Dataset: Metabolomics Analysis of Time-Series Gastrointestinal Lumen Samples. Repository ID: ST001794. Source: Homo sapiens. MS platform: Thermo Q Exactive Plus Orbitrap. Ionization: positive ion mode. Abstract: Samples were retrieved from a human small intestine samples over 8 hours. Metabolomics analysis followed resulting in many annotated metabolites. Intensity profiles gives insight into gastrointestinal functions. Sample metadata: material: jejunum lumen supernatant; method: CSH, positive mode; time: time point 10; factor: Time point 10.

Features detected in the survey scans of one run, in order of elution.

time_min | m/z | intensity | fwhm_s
3.74 | 214.0714 | 2.6e5 | 11
3.74 | 712.5537 | 2.6e5 | 2
3.74 | 504.3622 | 2.4e5 | 2
3.74 | 336.2524 | 2.2e5 | 5
3.74 | 459.2025 | 2.1e5 | 4
3.74 | 486.4323 | 1.9e5 | 4
3.74 | 534.3730 | 1.9e5 | 2
3.74 | 463.3567 | 1.9e5 | 3
3.74 | 391.2151 | 1.8e5 | 2
3.74 | 518.3239 | 1.8e5 | 3
3.74 | 396.3962 | 1.7e5 | 4
3.74 | 218.1523 | 1.6e5 | 4
3.74 | 298.2754 | 1.5e5 | 9
3.74 | 381.2999 | 1.5e5 | 2
3.75 | 441.3744 | 1.1e6 | 3
3.75 | 140.0688 | 8.6e5 | 4
3.75 | 236.1686 | 8.4e5 | 5
3.75 | 476.3308 | 5.5e5 | 3
3.75 | 321.3165 | 4.7e5 | 3
3.75 | 459.3039 | 3.6e5 | 2
3.75 | 734.5376 | 3.4e5 | 2
3.75 | 546.4095 | 3.4e5 | 3
3.75 | 560.4254 | 3.4e5 | 3
3.75 | 210.1108 | 3.0e5 | 3
3.75 | 590.4358 | 2.9e5 | 2
3.75 | 329.2438 | 2.8e5 | 2
3.75 | 376.2990 | 2.6e5 | 3
3.75 | 727.5654 | 2.5e5 | 2
3.75 | 496.3416 | 2.5e5 | 3
3.75 | 294.2441 | 1.9e5 | 4
3.75 | 196.1807 | 1.9e5 | 6
3.75 | 391.3158 | 1.9e5 | 5
3.75 | 423.3639 | 1.8e5 | 3
3.75 | 756.5199 | 1.7e5 | 2
3.75 | 506.3416 | 1.6e5 | 2
3.75 | 760.5186 | 1.6e5 | 2
3.75 | 364.2538 | 1.4e5 | 3
3.76 | 755.5638 | 5.9e5 | 2
3.76 | 194.1183 | 4.4e5 | 112
3.76 | 738.5384 | 3.5e5 | 2
3.76 | 425.4482 | 2.2e5 | 3
3.76 | 355.3697 | 2.0e5 | 2
3.76 | 198.1967 | 1.5e5 | 6
3.76 | 702.2162 | 2.7e5 | 3
3.76 | 428.3129 | 2.5e5 | 3
3.76 | 439.4640 | 1.7e5 | 4
3.76 | 372.3210 | 1.6e5 | 2
3.76 | 196.1585 | 1.5e5 | 3
3.76 | 714.5090 | 1.4e5 | 3
3.76 | 297.2631 | 1.4e5 | 6
3.77 | 495.3676 | 3.1e5 | 2
3.77 | 729.5306 | 2.5e5 | 4
3.77 | 703.2177 | 2.2e5 | 2
3.77 | 721.5748 | 1.6e5 | 1
3.78 | 320.2574 | 4.1e5 | 5
3.78 | 318.2419 | 1.7e5 | 16
3.79 | 419.3514 | 2.4e5 | 3
3.79 | 158.9648 | 2.3e5 | 21
3.79 | 341.3179 | 2.1e5 | 6
3.80 | 442.4271 | 6.8e5 | 3
3.80 | 416.3750 | 3.5e5 | 6
3.80 | 319.3373 | 1.8e5 | 3
3.80 | 259.1486 | 7.1e5 | 108
3.80 | 214.0339 | 7.0e5 | 31
3.80 | 808.5169 | 5.0e5 | 3
3.80 | 876.5040 | 1.7e5 | 2
3.80 | 198.1966 | 1.5e5 | 5
3.81 | 214.0810 | 1.1e6 | 131
3.81 | 135.1021 | 7.4e5 | 14
3.81 | 786.5347 | 5.6e5 | 3
3.81 | 464.2847 | 3.8e5 | 3
3.82 | 151.0971 | 2.3e5 | 75
3.82 | 805.6333 | 1.7e5 | 5
3.83 | 810.5884 | 1.0e6 | 3
3.83 | 465.3789 | 7.8e5 | 14
3.83 | 757.5527 | 6.8e5 | 2
3.83 | 746.5423 | 5.2e5 | 3
3.83 | 841.6473 | 3.7e5 | 2
3.83 | 827.6318 | 3.3e5 | 2
3.83 | 852.4777 | 3.2e5 | 6
3.83 | 343.3334 | 2.8e5 | 8
3.83 | 350.2555 | 2.7e5 | 13
3.83 | 833.6631 | 2.3e5 | 3
3.83 | 743.5352 | 2.2e5 | 1
3.83 | 359.3285 | 2.1e5 | 4
3.83 | 920.4652 | 1.8e5 | 6
3.83 | 444.4066 | 1.8e5 | 3
3.83 | 842.4496 | 1.8e5 | 2
3.83 | 422.3282 | 3.2e5 | 7
3.83 | 228.1058 | 2.5e5 | 41
3.83 | 992.7442 | 2.1e5 | 4
3.83 | 803.5466 | 1.4e5 | 5
3.85 | 435.3235 | 5.8e5 | 21
3.85 | 409.3304 | 4.5e5 | 2
3.86 | 747.5913 | 8.2e5 | 3
3.86 | 585.4151 | 4.7e5 | 3
3.86 | 714.5099 | 1.9e5 | 4
3.86 | 752.5468 | 1.5e5 | 3
3.87 | 568.4600 | 3.3e5 | 2
3.87 | 449.3393 | 2.5e5 | 29
3.87 | 545.3835 | 1.8e5 | 2
3.88 | 722.5150 | 6.3e5 | 3
3.88 | 540.4285 | 2.7e5 | 3
3.88 | 502.3468 | 2.6e5 | 3
3.88 | 589.4521 | 1.9e5 | 3
3.88 | 853.4808 | 1.6e5 | 3
3.88 | 603.4676 | 1.6e5 | 2
3.88 | 324.2911 | 1.6e5 | 3
3.88 | 213.2289 | 1.5e5 | 3
3.88 | 225.1970 | 1.5e5 | 6
3.88 | 521.4416 | 1.4e5 | 11
3.89 | 710.5384 | 2.5e5 | 5
3.90 | 297.2802 | 1.0e6 | 3
3.90 | 506.4226 | 6.4e5 | 13
3.91 | 131.1629 | 5.5e5 | 37
3.91 | 214.1164 | 1.7e5 | 9
3.92 | 753.5817 | 1.5e5 | 2
3.92 | 597.4149 | 1.5e5 | 2
3.93 | 216.9236 | 4.0e5 | 16
3.94 | 214.1462 | 6.0e5 | 4
3.95 | 520.4384 | 3.8e5 | 14
3.96 | 472.9041 | 1.8e5 | 9
3.96 | 356.9108 | 2.9e5 | 10
3.96 | 457.2732 | 1.6e5 | 5
3.98 | 430.9154 | 3.8e5 | 15
3.98 | 420.8867 | 2.4e5 | 11
3.98 | 294.9401 | 2.0e5 | 11
3.98 | 218.9207 | 1.7e5 | 9
3.99 | 429.2419 | 6.2e5 | 8
3.99 | 362.9278 | 4.2e5 | 25
3.99 | 746.5419 | 2.0e5 | 3
3.99 | 803.5467 | 2.0e5 | 7
3.99 | 424.8984 | 1.8e5 | 10
3.99 | 122.0969 | 1.4e5 | 6
3.99 | 217.1057 | 1.4e5 | 5
3.99 | 213.2291 | 1.8e5 | 3
3.99 | 488.8745 | 1.5e5 | 6
3.99 | 214.1129 | 1.4e5 | 3
3.99 | 788.5467 | 1.3e5 | 6
4.01 | 288.9233 | 5.0e5 | 16
4.01 | 352.8991 | 2.0e5 | 15
4.01 | 278.8945 | 1.9e5 | 11
4.01 | 180.1602 | 1.7e5 | 9
4.02 | 220.9352 | 2.4e5 | 30
4.02 | 955.5745 | 1.1e6 | 2
4.02 | 214.1062 | 4.8e5 | 68
4.02 | 962.6764 | 4.3e5 | 3
4.02 | 196.1802 | 1.6e5 | 10
4.03 | 142.0044 | 3.6e5 | 21
4.04 | 753.5807 | 1.4e5 | 3
4.05 | 729.5806 | 6.9e5 | 3
4.05 | 736.5532 | 2.3e5 | 5
4.05 | 734.5357 | 1.4e5 | 3
4.05 | 198.1967 | 1.4e5 | 9
4.06 | 686.5379 | 1.8e5 | 2
4.06 | 615.4054 | 1.7e5 | 4
4.06 | 214.9577 | 1.7e5 | 9
4.07 | 214.1451 | 5.7e5 | 5
4.08 | 488.4482 | 6.3e5 | 3
4.08 | 460.4167 | 5.7e5 | 3
4.08 | 397.3844 | 5.5e5 | 2
4.08 | 714.5696 | 4.9e5 | 3
4.08 | 594.4753 | 4.7e5 | 3
4.08 | 667.4186 | 3.7e5 | 3
4.08 | 466.3766 | 2.0e5 | 3
4.08 | 731.5921 | 1.5e5 | 4
4.08 | 475.4642 | 5.3e5 | 3
4.08 | 214.0306 | 5.3e5 | 8
4.08 | 433.4170 | 4.4e5 | 3
4.08 | 489.4799 | 3.9e5 | 3
4.08 | 1175.8738 | 3.2e5 | 2
4.08 | 414.3019 | 2.6e5 | 3
4.08 | 196.1599 | 1.8e5 | 59
4.08 | 796.5251 | 1.6e5 | 3
4.09 | 481.3787 | 4.7e5 | 3
4.09 | 436.3292 | 1.9e5 | 7
4.09 | 459.3965 | 1.5e5 | 3
4.10 | 196.1621 | 1.5e5 | 25
4.11 | 504.4544 | 2.5e5 | 3
4.12 | 196.1809 | 1.7e5 | 10
4.12 | 540.8915 | 1.4e5 | 3
4.14 | 214.1484 | 6.7e5 | 11
4.14 | 608.4675 | 3.2e5 | 3
4.14 | 431.3537 | 2.8e5 | 3
4.15 | 214.0748 | 5.2e5 | 41
4.15 | 760.4897 | 5.1e5 | 4
4.15 | 698.5146 | 1.8e5 | 4
4.15 | 738.5076 | 8.0e5 | 3
4.15 | 517.3466 | 3.2e5 | 3
4.15 | 604.4516 | 3.1e5 | 3
4.15 | 562.4048 | 2.5e5 | 3
4.15 | 828.4781 | 2.0e5 | 4
4.15 | 198.1787 | 1.8e5 | 3
4.15 | 761.5834 | 1.4e5 | 3
4.16 | 306.2804 | 6.1e5 | 3
4.16 | 618.4670 | 3.0e5 | 3
4.17 | 729.5809 | 6.7e5 | 4
4.17 | 734.5351 | 3.9e5 | 3
4.17 | 694.5434 | 2.4e5 | 3
4.17 | 757.6114 | 1.5e5 | 3
